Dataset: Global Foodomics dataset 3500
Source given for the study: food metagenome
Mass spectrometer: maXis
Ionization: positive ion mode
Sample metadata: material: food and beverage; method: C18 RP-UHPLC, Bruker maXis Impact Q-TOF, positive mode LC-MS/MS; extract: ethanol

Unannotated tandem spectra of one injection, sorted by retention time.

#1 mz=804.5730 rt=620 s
MINOR (up to 10%): 175.1356, 233.1769, 563.3780, 389.2525, 633.5129, 115.0745, 679.4638, 99.0825, 795.5516, 185.0794, 186.1243, 800.8652, 448.2990, 737.5051, 804.5636, 157.1068 | INTERMEDIATE (10 to 40%): 447.2971, 117.0914, 621.4219, 505.3353 | DOMINANT (over 40%): 184.0750

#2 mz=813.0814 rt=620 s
MINOR (up to 10%): 447.2950, 810.5962, 563.3783, 389.2538, 185.0781, 505.3355, 117.0930, 679.4651, 186.1246 | DOMINANT (over 40%): 184.0746

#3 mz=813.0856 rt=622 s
MINOR (up to 10%): 810.6030, 621.4177, 185.0760, 447.2991, 674.5287, 679.4643 | INTERMEDIATE (10 to 40%): 673.5185 | DOMINANT (over 40%): 184.0747

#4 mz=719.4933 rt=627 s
MINOR (up to 10%): 717.5497, 581.4870, 157.1198, 306.2817, 185.0789, 663.4433, 313.2823, 621.4819, 386.2798, 600.5069, 177.1196, 314.2850, 354.2878 | INTERMEDIATE (10 to 40%): 717.8060, 717.4846, 385.2734 | DOMINANT (over 40%): 719.4948, 184.0748

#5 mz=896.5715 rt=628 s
MINOR (up to 10%): 625.5126, 842.5323, 176.0937, 220.0369, 158.0834, 185.0788, 717.4911, 239.2392 | INTERMEDIATE (10 to 40%): 894.5998 | DOMINANT (over 40%): 623.5056, 184.0749, 624.5082

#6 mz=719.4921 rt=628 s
MINOR (up to 10%): 717.4760, 717.8051, 157.1228, 306.2791, 385.2794, 313.2748, 717.5496, 581.4979, 659.5271, 663.7812, 621.4896, 359.2645, 622.4871, 663.4481, 660.5231, 295.1973, 698.4644 | INTERMEDIATE (10 to 40%): 184.0760 | DOMINANT (over 40%): 719.4924

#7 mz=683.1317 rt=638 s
MINOR (up to 10%): 680.4794, 679.4556, 505.3420, 117.0961, 99.0811, 175.1334, 383.3188, 547.4670, 491.4140, 447.2949, 355.2846, 621.4101 | DOMINANT (over 40%): 683.1240

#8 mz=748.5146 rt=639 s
MINOR (up to 10%): 185.0790, 745.5914, 157.1236, 745.5338, 385.2787, 215.1669, 577.3671, 273.2071, 371.2346, 99.0835, 233.1749, 707.5018, 746.6108 | INTERMEDIATE (10 to 40%): 746.4973, 746.1650, 746.8322 | DOMINANT (over 40%): 748.5143, 184.0750

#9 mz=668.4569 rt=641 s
MINOR (up to 10%): 523.4814, 622.0349, 447.2886, 389.2452, 468.3040, 665.4843, 380.2387, 356.2830, 666.4399 | INTERMEDIATE (10 to 40%): 355.2853, 383.3134 | DOMINANT (over 40%): 668.4493

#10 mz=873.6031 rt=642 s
MINOR (up to 10%): 693.4863, 447.2908, 117.0931, 599.5088, 563.3776, 389.2509, 737.5071, 505.3336, 679.4642, 817.4786, 146.9826, 186.1245, 694.4940, 621.4164, 157.1238, 564.3771, 622.4260, 818.4918, 157.1003, 233.1762 | INTERMEDIATE (10 to 40%): 184.0746 | DOMINANT (over 40%): 873.6030

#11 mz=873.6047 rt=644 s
MINOR (up to 10%): 621.4236, 505.3359, 447.2914, 186.1254, 175.1345, 679.4584, 563.3760, 215.1449, 737.5009, 389.2520, 795.5400, 693.4886, 599.5085, 157.1238, 117.0903, 817.4789, 233.1763, 146.9841, 853.5972, 157.1034 | INTERMEDIATE (10 to 40%): 184.0750 | DOMINANT (over 40%): 873.6037

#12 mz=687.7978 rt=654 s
MINOR (up to 10%): 575.5054, 685.4333, 381.3019, 403.2784, 389.2549, 549.4856, 684.4536, 526.3448, 679.4487, 597.4948, 133.0879, 211.2102, 446.2892 | INTERMEDIATE (10 to 40%): 355.2824, 383.3123 | DOMINANT (over 40%): 687.7986, 685.5399

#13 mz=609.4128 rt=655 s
MINOR (up to 10%): 590.5894, 264.2695, 591.5855, 572.5799 | INTERMEDIATE (10 to 40%): 254.2502, 237.2412, 250.2529, 224.2396 | DOMINANT (over 40%): 236.2380, 609.4132

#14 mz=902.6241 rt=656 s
MINOR (up to 10%): 505.3357, 679.4693, 621.4158, 117.0917, 447.2902, 719.5032, 175.1344, 389.2541, 843.4897, 795.5414, 563.3733, 157.1069, 186.1259, 737.5036, 302.2075, 738.4985, 622.4241, 720.5068, 233.1726, 99.0819, 215.1464 | DOMINANT (over 40%): 902.6254

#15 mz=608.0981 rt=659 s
MINOR (up to 10%): 604.7419, 505.3319, 351.2255 | INTERMEDIATE (10 to 40%): 409.2734, 605.4127, 237.2420, 254.2494, 438.2912, 447.2946, 605.4788, 224.2455, 389.2560, 563.3798, 496.3351, 606.4202, 250.2531 | DOMINANT (over 40%): 236.2376

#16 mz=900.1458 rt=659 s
INTERMEDIATE (10 to 40%): 157.1216, 233.1777, 738.5069, 115.0762, 206.1443 | DOMINANT (over 40%): 719.5091, 389.2539, 186.1232, 679.4570, 175.1351, 795.5443, 447.2927, 117.0911, 505.3353, 621.4230, 563.3784, 737.5100, 843.4908, 720.5048, 853.5858, 796.5479, 273.1895

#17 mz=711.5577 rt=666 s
MINOR (up to 10%): 708.1524, 184.0747, 429.2969, 601.5193, 306.2829, 431.3156, 708.6235, 410.3386, 623.5029, 607.3883 | INTERMEDIATE (10 to 40%): 707.8159, 407.3164 | DOMINANT (over 40%): 711.5538

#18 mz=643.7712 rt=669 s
MINOR (up to 10%): 640.4224 | DOMINANT (over 40%): 643.7713

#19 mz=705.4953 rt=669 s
MINOR (up to 10%): 495.2756, 563.3788 | INTERMEDIATE (10 to 40%): 407.3213, 702.4691, 409.3312, 601.5184, 703.5430, 621.4199, 439.2833, 410.3358, 389.2502, 468.3091, 702.1357 | DOMINANT (over 40%): 184.0748

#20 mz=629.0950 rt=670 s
MINOR (up to 10%): 621.4276, 389.2495, 447.2923, 505.3383, 563.3810, 409.2682, 380.2512, 467.3079, 622.4327, 468.3200, 175.1342, 438.2918, 496.3348, 371.2444, 355.2896, 429.2915, 331.2097, 409.7745, 448.3036, 503.3300, 117.0946 | DOMINANT (over 40%): 629.0960

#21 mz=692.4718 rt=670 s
MINOR (up to 10%): 446.2899, 409.2714, 464.3069, 533.3692, 438.2902, 417.2699, 504.3116, 689.5049, 175.1359 | DOMINANT (over 40%): 692.4698

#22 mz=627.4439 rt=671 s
INTERMEDIATE (10 to 40%): 380.2534, 621.4168, 622.4222, 467.3058, 624.3914, 409.2652, 467.8162, 625.0435, 625.3937, 355.2872, 496.3253, 468.3035, 624.4265, 117.0927, 438.7905, 233.1747 | DOMINANT (over 40%): 624.0363, 389.2530, 447.2944, 563.3828, 438.2935, 505.3345

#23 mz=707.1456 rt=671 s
MINOR (up to 10%): 705.4664, 705.5649, 429.3050, 410.3472, 704.5475, 621.4222, 602.5115, 681.4441, 408.3167, 389.2603, 333.1865, 555.3640, 607.3847 | INTERMEDIATE (10 to 40%): 184.0756, 407.3187, 409.3318, 601.5242 | DOMINANT (over 40%): 707.1457

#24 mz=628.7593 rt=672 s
MINOR (up to 10%): 447.2925, 438.2928, 563.3741, 621.4235, 409.2698, 505.3420, 448.3015, 467.3117, 389.2510, 351.2237, 313.2023, 410.2683, 496.8290, 186.1240, 380.2491, 117.0912, 390.2529, 525.3458, 331.1890, 564.3823, 438.7966 | DOMINANT (over 40%): 628.7611

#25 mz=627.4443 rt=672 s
INTERMEDIATE (10 to 40%): 389.2531, 621.4305, 438.2947, 624.4015, 563.3732, 496.3298, 625.0370, 447.2969, 186.1205, 409.7641, 313.2029, 331.2104, 380.2512, 554.3828, 342.2209, 506.3410, 233.1760, 273.1905, 380.7521 | DOMINANT (over 40%): 624.0411, 467.3111, 505.3374

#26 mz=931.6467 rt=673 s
MINOR (up to 10%): 563.3789, 621.4148, 505.3351, 186.1237, 679.4582, 929.1717, 447.2941, 737.5135, 929.6562, 853.5880, 175.1364, 389.2527, 117.0929, 99.0816, 215.1460, 157.1069, 622.4181, 233.1764, 911.6337, 795.5267, 564.3822 | DOMINANT (over 40%): 931.6464

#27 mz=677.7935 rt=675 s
MINOR (up to 10%): 438.2880, 675.4395, 409.7732, 117.0896, 395.2562, 674.9366, 429.2900, 424.2812 | INTERMEDIATE (10 to 40%): 675.5167 | DOMINANT (over 40%): 677.7950

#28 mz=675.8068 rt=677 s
DOMINANT (over 40%): 673.5067, 672.7886, 673.4562, 673.1263, 424.2755, 389.2578, 525.3459

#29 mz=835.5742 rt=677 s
MINOR (up to 10%): 157.1240, 184.0757, 146.9821 | INTERMEDIATE (10 to 40%): 833.8881, 833.5659 | DOMINANT (over 40%): 835.5779

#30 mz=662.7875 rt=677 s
MINOR (up to 10%): 621.4193, 659.5239, 489.3268 | INTERMEDIATE (10 to 40%): 660.5463 | DOMINANT (over 40%): 662.7831
